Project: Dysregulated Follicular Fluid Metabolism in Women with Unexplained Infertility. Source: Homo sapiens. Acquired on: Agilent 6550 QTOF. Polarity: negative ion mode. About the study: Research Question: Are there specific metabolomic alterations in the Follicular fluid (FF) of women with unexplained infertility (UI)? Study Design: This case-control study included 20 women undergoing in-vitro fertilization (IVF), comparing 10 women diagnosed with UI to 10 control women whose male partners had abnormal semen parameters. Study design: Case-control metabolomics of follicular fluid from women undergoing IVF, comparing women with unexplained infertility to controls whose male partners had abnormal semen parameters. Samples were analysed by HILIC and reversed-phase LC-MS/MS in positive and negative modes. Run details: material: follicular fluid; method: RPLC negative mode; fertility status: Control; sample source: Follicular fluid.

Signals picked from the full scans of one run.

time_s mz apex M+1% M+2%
1199 204.984 8.3e2 - -
1200 170.982 6.2e2 - -
1200 217.843 6.1e2 - -
1200 135.892 5.7e2 - -
1200 157.901 3.6e2 - -
1200 222.990 3.2e2 - -
1201 224.991 4.5e2 - -
1201 288.869 3.6e2 - -
1202 170.830 9.9e2 - -
1202 194.902 7.8e2 - -
1202 348.881 6.6e2 - -
1202 190.887 5.2e2 - -
1202 182.983 4.5e2 - -
1202 236.977 4.0e2 - -
1202 202.990 4.0e2 - -
1202 146.019 3.4e2 - -
1202 166.990 3.4e2 - -
1202 229.865 3.3e2 - -
1203 159.841 1.1e3 - -
1203 246.920 6.6e2 - -
1203 126.900 4.2e2 - -
1203 212.992 4.1e2 - -
1203 228.843 3.9e2 - -
1203 130.964 3.0e2 - -
1204 250.897 5.4e2 - -
1204 270.977 4.4e2 - -
1204 118.920 3.9e2 - -
1204 212.834 3.5e2 - -
1204 190.989 3.3e2 - -
1204 271.902 2.8e2 - -
1205 217.846 9.2e2 - -
1205 210.942 8.7e2 - -
1205 228.955 5.7e2 - -
1205 255.934 3.5e2 - -
1207 176.913 1.0e3 - -
1207 260.923 6.7e2 - -
1207 162.996 6.0e2 - -
1208 192.878 4.8e2 - -
1208 142.988 4.8e2 - -
1208 180.854 4.8e2 - -
1208 206.970 3.4e2 - -
1209 266.795 6.3e2 - -
1209 232.979 3.8e2 - -
1210 154.924 9.8e2 - -
1210 272.900 8.1e2 - -
1210 263.846 6.8e2 - -
1210 124.887 4.3e2 - -
1211 180.984 8.2e2 - -
1211 264.775 8.1e2 - -
1211 177.841 7.0e2 - -
1211 257.918 4.6e2 - -
1211 235.926 3.7e2 - -
1212 132.865 1.6e3 - -
1212 216.986 5.0e2 - -
1212 115.916 4.9e2 - -
1212 306.930 3.2e2 - -
1213 176.832 8.4e2 - -
1213 202.955 8.2e2 - -
1213 270.792 7.1e2 - -
1213 315.829 3.9e2 - -
1213 207.001 3.6e2 - -
1213 236.990 3.4e2 - -
1214 134.863 1.2e3 - -
1214 158.917 7.8e2 - -
1214 210.891 7.3e2 - -
1214 142.913 5.2e2 - -
1214 250.897 4.8e2 - -
1214 148.946 4.4e2 - -
1214 256.946 4.3e2 - -
1214 316.993 3.3e2 - -
1215 178.975 5.2e2 - -
1215 242.983 4.8e2 - -
1215 214.989 4.2e2 - -
1215 209.829 4.1e2 - -
1215 224.992 3.3e2 - -
1216 220.841 1.2e3 - -
1216 140.914 8.4e2 - -
1216 254.981 6.5e2 - -
1216 202.798 6.3e2 - -
1216 220.979 5.3e2 - -
1217 102.953 6.2e2 - -
1217 250.991 4.4e2 - -
1217 179.854 4.1e2 - -
1220 170.983 7.4e2 - -
1220 176.828 5.8e2 - -
1220 228.984 4.8e2 - -
1221 176.913 7.0e2 - -
1221 308.991 5.5e2 - -
1221 278.934 4.3e2 - -
1221 120.934 3.6e2 - -
1222 135.891 5.4e2 - -
1222 261.807 5.1e2 - -
1222 266.770 4.8e2 - -
1223 160.911 1.0e3 - -
1223 136.860 7.5e2 - -
1223 222.918 6.0e2 - -
1224 242.983 5.6e2 - -
1224 236.989 5.4e2 - -
1224 200.954 4.7e2 - -
1224 182.984 4.6e2 - -
1224 157.903 4.6e2 - -
1224 170.878 4.3e2 - -
1225 272.897 8.4e2 - -
1225 262.988 5.9e2 - -
1225 162.996 4.8e2 - -
1225 246.996 3.9e2 - -
1227 217.844 7.6e2 - -
1227 265.844 6.0e2 - -
1227 168.987 5.1e2 - -
1227 315.826 4.5e2 - -
1227 236.925 4.4e2 - -
1228 116.992 7.9e2 - -
1228 141.865 7.2e2 - -
1228 166.990 5.3e2 - -
1228 216.984 4.9e2 - -
1228 186.994 4.2e2 - -
1229 158.917 8.9e2 - -
1229 272.901 6.6e2 - -
1229 191.813 3.9e2 - -
1229 202.990 3.4e2 - -
1231 264.775 7.9e2 - -
1231 210.944 6.3e2 - -
1231 130.921 5.7e2 - -
1231 408.894 3.2e2 - -
1231 151.916 3.2e2 - -
1233 212.890 5.3e2 - -
1233 171.017 4.4e2 - -
1233 194.983 4.3e2 - -
1233 300.988 3.9e2 - -
1233 180.854 3.8e2 - -
1234 258.915 1.5e3 - -
1234 127.000 4.5e2 - -
1234 137.021 3.1e2 - -
1234 146.019 2.7e2 - -
1235 254.765 5.1e2 - -
1235 228.985 4.8e2 - -
1235 206.865 3.0e2 - -
1236 177.839 6.5e2 - -
1236 208.976 3.6e2 - -
1237 180.983 8.7e2 - -
1237 202.823 6.6e2 - -
1237 173.837 4.4e2 - -
1237 256.946 4.3e2 - -
1237 320.737 3.7e2 - -
1238 242.979 8.0e2 - -
1238 260.778 6.6e2 - -
1238 185.871 5.9e2 - -
1238 168.984 5.2e2 - -
1238 253.821 4.8e2 - -
1238 120.932 4.1e2 - -
1238 212.846 3.5e2 - -
1239 194.901 6.7e2 - -
1239 178.975 6.5e2 - -
1239 214.847 3.1e2 - -
1240 208.929 1.1e3 - -
1240 121.026 5.2e2 - -
1240 256.950 5.1e2 - -
1240 356.912 4.9e2 - -
1240 170.879 4.9e2 - -
1240 261.808 4.8e2 - -
1240 240.985 3.6e2 - -
1241 204.981 6.0e2 - -
1241 196.980 3.1e2 - -
1243 203.795 1.3e3 - -
1243 140.913 1.0e3 - -
1243 222.839 8.2e2 - -
1243 242.982 6.9e2 - -
1243 216.985 6.3e2 - -
1243 266.794 5.9e2 - -
1243 146.983 4.6e2 - -
1243 258.995 4.1e2 - -
1243 209.829 3.7e2 - -
1243 130.921 3.3e2 - -
1244 143.881 9.5e2 - -
1244 144.941 4.9e2 - -
1244 212.887 4.3e2 - -
1244 281.242 4.1e2 - -
1244 286.872 3.8e2 - -
1244 317.822 2.6e2 - -
1245 210.838 5.8e2 - -
1245 279.851 5.4e2 - -
1245 140.955 2.9e2 - -
1246 192.986 1.0e3 - -
1246 180.984 8.9e2 - -
1246 258.815 7.2e2 - -
1246 162.993 5.1e2 - -
1246 191.809 2.6e2 - -
1247 260.781 7.5e2 - -
1247 332.913 6.3e2 - -
1247 250.989 5.0e2 - -
1247 171.015 4.7e2 - -
1247 236.892 4.6e2 - -
1247 216.918 4.5e2 - -
1247 306.931 4.4e2 - -
1247 244.975 3.5e2 - -
1248 154.949 1.0e3 - -
1248 176.832 7.6e2 - -
1248 168.942 5.9e2 - -
1248 130.986 5.9e2 - -
1248 157.904 4.6e2 - -
1248 182.982 4.5e2 - -
1248 246.990 3.7e2 - -
1249 264.984 6.7e2 - -
1249 224.993 4.4e2 - -
1250 178.973 5.9e2 - -
1250 202.820 4.0e2 - -
1251 155.905 6.8e2 - -
1252 186.868 6.4e2 - -
1252 228.956 5.2e2 - -
1252 263.846 4.8e2 - -
1252 236.989 4.7e2 - -
1252 288.869 3.9e2 - -
1253 162.996 5.8e2 - -
1253 130.921 4.8e2 - -
1253 170.883 4.6e2 - -
1253 180.854 4.5e2 - -
1253 257.916 4.5e2 - -
1255 312.873 4.9e2 - -
1255 248.991 4.7e2 - -
1255 256.819 4.1e2 - -
1255 210.837 3.8e2 - -
1256 259.915 3.9e2 - -
1256 326.984 3.4e2 - -
1256 176.991 3.4e2 - -
1257 256.815 6.7e2 - -
1257 315.829 5.2e2 - -
1257 200.949 5.0e2 - -
1257 166.988 4.3e2 - -
1257 148.945 3.9e2 - -
1257 256.230 2.8e2 - -
1258 258.758 4.0e2 - -
1259 218.984 5.5e2 - -
1259 226.990 4.3e2 - -
1259 202.992 4.1e2 - -
1259 126.900 3.7e2 - -
1260 129.889 9.9e2 - -
1260 115.917 6.9e2 - -
1260 135.893 6.9e2 - -
1260 296.903 6.3e2 - -
1260 202.823 4.2e2 - -
1260 252.893 3.6e2 - -
1261 218.922 8.2e2 - -
1261 194.923 5.5e2 - -
1261 182.983 4.9e2 - -
1261 202.914 4.9e2 - -
1262 296.945 6.2e2 - -
1262 136.859 5.2e2 - -
1262 236.924 4.7e2 - -
1262 209.829 4.2e2 - -
1262 212.887 3.7e2 - -
1263 134.863 1.2e3 - -
1263 176.913 5.0e2 - -
1263 190.888 4.7e2 - -
1263 187.868 4.0e2 - -
1264 264.982 5.4e2 - -
1264 244.983 4.8e2 - -
1266 154.944 1.4e3 - -
1266 180.969 9.5e2 - -
1266 270.979 3.8e2 - -
1267 266.789 6.3e2 - -
1267 185.871 5.2e2 - -
1267 258.812 5.1e2 - -
1267 356.908 4.0e2 - -
1267 276.926 3.7e2 - -
1267 246.996 3.4e2 - -
1267 102.950 2.4e2 - -
1268 170.984 7.2e2 - -
1268 256.819 5.5e2 - -
1268 312.907 4.5e2 - -
1268 196.939 4.2e2 - -
1268 144.988 4.0e2 - -
1268 114.929 3.9e2 - -
1268 308.989 3.9e2 - -
1268 176.993 3.6e2 - -
1269 272.901 7.6e2 - -
1269 103.917 6.6e2 - -
1269 306.933 5.5e2 - -
1269 120.934 4.3e2 - -
1269 228.845 3.7e2 - -
1270 230.982 7.7e2 - -
1270 270.792 7.0e2 - -
1270 186.993 5.5e2 - -
1270 248.990 3.7e2 - -
1270 274.987 3.3e2 - -
1271 202.797 5.5e2 - -
1271 127.866 5.3e2 - -
1271 268.979 4.0e2 - -
1271 282.971 3.2e2 - -
1272 172.833 1.5e3 - -
1272 194.902 6.4e2 - -
1272 232.979 4.8e2 - -
1272 186.865 4.6e2 - -
1272 166.990 4.4e2 - -
1273 136.887 1.4e3 - -
1273 260.780 7.4e2 - -
1273 268.907 5.5e2 - -
1273 280.978 5.4e2 - -
1273 224.990 4.5e2 - -
1274 246.921 7.1e2 - -
1274 112.902 6.0e2 - -
1274 346.987 3.3e2 - -
1275 154.948 1.0e3 - -
1275 242.981 8.1e2 - -
1275 202.915 4.6e2 - -
1277 260.778 6.8e2 - -
1277 200.950 4.4e2 - -
1277 130.918 4.3e2 - -
1277 146.980 3.6e2 - -
1278 174.831 1.4e3 - -
1278 217.847 6.1e2 - -
1278 192.883 5.4e2 - -
1279 162.995 6.6e2 - -
1279 268.980 4.8e2 - -
1279 174.996 4.5e2 - -
1279 126.901 4.4e2 - -
1279 124.888 3.9e2 - -
1279 196.938 3.4e2 - -
1280 192.985 1.1e3 - -
1280 157.903 6.1e2 - -
1280 218.984 5.0e2 - -
1280 286.875 4.7e2 - -
1280 248.990 4.6e2 - -
1281 154.943 1.2e3 - -
1281 121.026 4.7e2 - -
1281 226.989 4.7e2 - -
1281 222.919 4.6e2 - -
1281 281.241 4.4e2 - -
1281 127.000 4.0e2 - -
1281 252.891 3.9e2 - -
1282 170.828 8.6e2 - -
1282 258.814 8.3e2 - -
1282 254.762 3.7e2 - -
1282 133.883 3.4e2 - -
1283 288.870 4.4e2 - -
1283 210.839 3.8e2 - -
1284 232.921 1.1e3 - -
1284 154.954 9.1e2 - -
1284 332.910 6.1e2 - -
1284 296.901 6.0e2 - -
1284 216.984 5.7e2 - -
1284 276.926 3.8e2 - -
1284 112.898 3.8e2 - -
1284 294.976 3.4e2 - -
1284 182.983 3.2e2 - -
1285 212.890 4.9e2 - -
1285 103.917 4.1e2 - -
1286 312.903 6.8e2 - -
1286 178.969 6.2e2 - -
1286 250.896 5.2e2 - -
1286 228.985 4.6e2 - -
1286 176.911 4.4e2 - -
1287 260.925 5.9e2 - -
1287 177.841 5.5e2 - -
1287 157.900 4.2e2 - -
1287 137.021 4.1e2 - -
1289 266.793 7.3e2 - -
1289 150.879 7.2e2 - -
1289 310.907 4.9e2 - -
1289 144.943 3.8e2 - -
1289 175.835 2.9e2 - -
1290 190.887 5.5e2 - -
1291 178.974 7.0e2 - -
1291 256.762 5.3e2 - -
1291 262.988 3.8e2 - -
1291 296.991 3.4e2 - -
1291 306.993 3.1e2 - -
1292 280.981 5.2e2 - -
1292 216.917 4.9e2 - -
1292 204.817 4.1e2 - -
1292 408.891 3.2e2 - -
1292 133.881 2.9e2 - -
1293 258.912 9.9e2 - -
1293 263.847 5.4e2 - -
1293 264.986 5.3e2 - -
1293 194.986 4.9e2 - -
1293 236.923 4.2e2 - -
1293 266.773 4.1e2 - -
1293 202.953 3.4e2 - -
1293 334.991 2.9e2 - -
1294 210.941 8.3e2 - -
1294 372.925 4.2e2 - -
1295 170.983 6.2e2 - -
1295 263.844 4.6e2 - -
1295 176.914 4.4e2 - -
1296 256.948 6.3e2 - -
1296 279.851 5.4e2 - -
1296 186.866 5.1e2 - -
1296 315.827 4.1e2 - -
1296 237.086 3.1e2 - -
1297 180.970 8.1e2 - -
1297 202.912 4.7e2 - -
1297 146.979 4.2e2 - -
1297 140.951 4.1e2 - -
1297 191.811 3.8e2 - -
1297 124.886 3.3e2 - -
1297 292.978 3.0e2 - -
1298 134.889 3.4e3 - -
1298 180.983 9.1e2 - -
1298 224.992 5.1e2 - -
1298 171.016 4.5e2 - -
